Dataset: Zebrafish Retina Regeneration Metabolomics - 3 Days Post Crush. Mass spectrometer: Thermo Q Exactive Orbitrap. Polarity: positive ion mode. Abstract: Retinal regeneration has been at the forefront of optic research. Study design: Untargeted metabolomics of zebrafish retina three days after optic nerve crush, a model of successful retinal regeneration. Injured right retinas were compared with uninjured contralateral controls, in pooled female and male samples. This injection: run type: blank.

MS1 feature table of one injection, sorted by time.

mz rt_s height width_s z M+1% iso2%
151.950 612 3.1e4 45 - - -
199.101 612 3.1e4 17 - - -
177.112 612 2.5e4 9 - - -
90.526 612 2.5e4 7 - - -
296.882 612 2.4e4 14 - - -
289.293 613 5.3e4 326 - - -
190.148 613 4.4e4 22 - - -
99.044 613 3.1e4 45 - - -
550.217 614 3.1e4 59 - - -
172.133 614 2.3e4 19 - - -
187.133 615 3.5e4 218 - - -
179.064 615 2.4e4 43 - - -
186.981 615 2.4e4 5 - - -
165.147 615 2.3e4 7 - - -
162.058 616 3.4e4 18 - - -
99.532 616 2.7e4 17 - - -
123.044 616 2.6e4 12 - - -
80.050 616 2.6e4 13 - - -
221.938 617 3.2e4 74 - - -
101.079 617 2.2e4 18 - - -
137.096 618 3.2e4 53 - - -
102.055 618 2.8e4 12 - - -
223.988 618 2.6e4 10 - - -
141.164 618 2.5e4 41 - - -
137.046 619 3.0e4 21 - - -
250.201 619 2.9e4 42 - - -
334.303 619 2.5e4 32 - - -
166.144 619 2.2e4 5 - - -
114.090 620 3.6e4 5 - - -
162.967 620 2.5e4 5 - - -
271.227 622 2.9e4 57 - - -
372.830 622 2.8e4 54 - - -
190.140 624 5.2e4 105 - - -
177.112 625 2.6e4 5 - - -
288.871 626 2.2e4 8 - - -
180.990 627 2.8e4 15 - - -
75.100 627 2.4e4 23 - - -
109.076 627 2.2e4 14 - - -
311.878 627 2.2e4 6 - - -
172.097 627 2.2e4 12 - - -
156.063 628 4.6e4 121 - - -
212.100 628 3.2e4 67 - - -
284.899 628 2.7e4 7 - - -
191.141 628 2.5e4 14 - - -
81.018 628 2.4e4 8 - - -
240.092 628 2.2e4 6 - - -
179.143 628 2.1e4 8 - - -
185.990 629 2.6e4 15 - - -
366.865 630 4.7e4 106 - - -
81.045 630 2.4e4 18 - - -
114.094 631 4.3e4 9 - - -
190.140 631 4.2e4 47 - - -
190.148 632 4.1e4 32 - - -
115.089 632 3.1e4 27 - - -
177.127 632 2.9e4 38 - - -
142.962 632 2.8e4 27 - - -
157.170 632 2.2e4 12 - - -
253.216 632 2.1e4 7 - - -
113.071 633 5.0e4 268 - - -
193.930 633 4.4e4 104 - - -
125.071 633 4.2e4 336 - - -
235.206 633 2.9e4 35 - - -
123.044 633 2.2e4 5 - - -
128.070 634 3.6e4 32 - - -
204.123 634 2.8e4 23 - - -
242.284 634 2.5e4 7 - - -
362.875 635 5.2e4 94 - - -
210.906 636 3.3e4 88 - - -
141.127 636 3.1e4 217 - - -
199.101 637 3.1e4 35 - - -
184.003 638 2.5e4 17 - - -
74.069 638 2.3e4 12 - - -
220.891 639 4.8e4 92 - - -
128.951 639 3.1e4 49 - - -
298.951 639 2.8e4 22 - - -
264.253 640 3.2e4 102 - - -
109.076 640 2.7e4 21 - - -
85.065 640 2.6e4 5 - - -
97.040 640 2.6e4 28 - - -
90.064 640 2.2e4 12 - - -
101.079 640 2.2e4 15 - - -
157.061 641 3.7e4 116 - - -
144.102 641 2.3e4 12 - - -
171.076 642 4.2e4 113 - - -
289.925 642 3.3e4 69 - - -
393.291 642 3.0e4 21 - - -
358.201 642 2.6e4 15 - - -
114.094 643 4.5e4 12 - - -
122.060 643 2.8e4 24 - - -
252.189 643 2.3e4 7 - - -
139.963 644 4.5e4 223 - - -
381.297 644 2.5e4 19 - - -
108.074 644 2.4e4 20 - - -
466.885 644 2.2e4 6 - - -
172.133 646 2.8e4 30 - - -
136.073 648 4.2e4 220 - - -
142.026 648 2.9e4 17 - - -
137.106 649 2.8e4 20 - - -
223.988 649 2.6e4 18 - - -
110.060 650 2.8e4 54 - - -
181.139 650 2.4e4 20 - - -
332.842 650 2.4e4 18 - - -
191.128 650 2.3e4 10 - - -
253.216 650 2.2e4 8 - - -
463.145 651 2.0e4 8 - - -
128.071 652 3.3e4 16 - - -
157.170 652 2.7e4 10 - - -
340.866 652 2.7e4 21 - - -
166.144 653 2.7e4 12 - - -
99.056 654 3.1e4 98 - - -
201.123 654 2.8e4 19 - - -
272.878 654 2.6e4 10 - - -
251.164 654 2.1e4 5 - - -
316.870 655 4.6e4 91 - - -
115.088 655 3.0e4 12 - - -
99.044 655 2.9e4 25 - - -
242.284 655 2.8e4 48 - - -
130.967 655 2.7e4 28 - - -
445.120 655 2.6e4 6 - - -
242.873 656 5.1e4 74 - - -
384.857 656 2.4e4 13 - - -
310.860 656 2.4e4 28 - - -
162.058 657 3.5e4 24 - - -
126.055 657 3.2e4 108 - - -
240.131 657 2.9e4 46 - - -
280.890 657 2.8e4 10 - - -
252.189 657 2.6e4 8 - - -
398.897 658 6.2e4 50 - - -
330.932 658 4.2e4 94 - - -
227.164 658 2.8e4 30 - - -
253.216 658 2.5e4 14 - - -
304.894 659 6.3e4 54 - - -
236.907 659 4.9e4 51 - - -
108.056 659 3.0e4 22 - - -
269.175 659 2.7e4 29 - - -
274.900 659 2.7e4 12 - - -
450.018 660 3.8e4 73 - - -
300.905 660 3.6e4 34 - - -
137.046 660 2.5e4 29 - - -
180.990 660 2.4e4 15 - - -
250.201 660 2.0e4 6 - - -
278.893 661 6.3e4 86 - - -
424.896 661 4.2e4 86 - - -
164.921 661 3.8e4 54 - - -
254.899 662 3.6e4 57 - - -
177.127 662 2.2e4 12 - - -
237.925 663 4.8e4 99 - - -
284.859 663 2.5e4 18 - - -
137.107 664 2.9e4 9 - - -
108.045 664 2.8e4 25 - - -
610.184 664 2.6e4 31 - - -
306.300 664 2.0e4 7 - - -
362.926 665 3.4e4 37 - - -
184.003 665 3.1e4 21 - - -
108.074 665 2.6e4 21 - - -
168.919 665 2.5e4 9 - - -
160.987 665 2.2e4 14 - - -
330.910 666 4.8e4 88 - - -
360.362 666 3.5e4 38 - - -
354.877 666 3.4e4 32 - - -
217.159 666 2.5e4 18 - - -
158.118 667 2.4e4 10 - - -
251.164 667 2.3e4 9 - - -
311.878 669 3.1e4 23 - - -
185.990 669 3.1e4 39 - - -
115.088 669 2.5e4 6 - - -
81.045 669 2.5e4 24 - - -
332.331 670 3.1e4 35 - - -
137.107 671 4.0e4 12 - - -
151.075 671 2.1e4 13 - - -
194.935 672 2.7e4 21 - - -
256.935 672 2.5e4 15 - - -
188.128 673 2.4e4 10 - - -
201.123 673 2.3e4 10 - - -
278.917 674 2.4e4 18 - - -
265.962 674 2.2e4 19 - - -
236.912 675 2.3e4 9 - - -
186.149 676 2.6e4 10 - - -
137.107 677 5.7e4 9 - - -
191.128 677 2.8e4 34 - - -
179.143 677 2.5e4 20 - - -
125.032 677 2.3e4 12 - - -
156.102 677 2.2e4 6 - - -
110.060 677 2.2e4 15 - - -
300.885 678 4.0e4 30 - - -
180.904 678 2.4e4 15 - - -
284.889 679 5.5e4 30 - - -
165.147 679 2.9e4 30 - - -
172.133 679 2.2e4 20 - - -
270.978 679 2.0e4 9 - - -
410.004 680 3.7e4 35 - - -
162.128 680 3.5e4 40 - - -
253.216 680 2.5e4 9 - - -
175.954 681 5.2e4 34 - - -
345.062 681 4.4e4 44 - - -
323.080 681 3.2e4 59 - - -
306.300 681 2.0e4 9 - - -
87.092 682 5.0e4 25 - - -
130.056 682 3.8e4 116 - - -
619.527 682 3.6e4 4 - - -
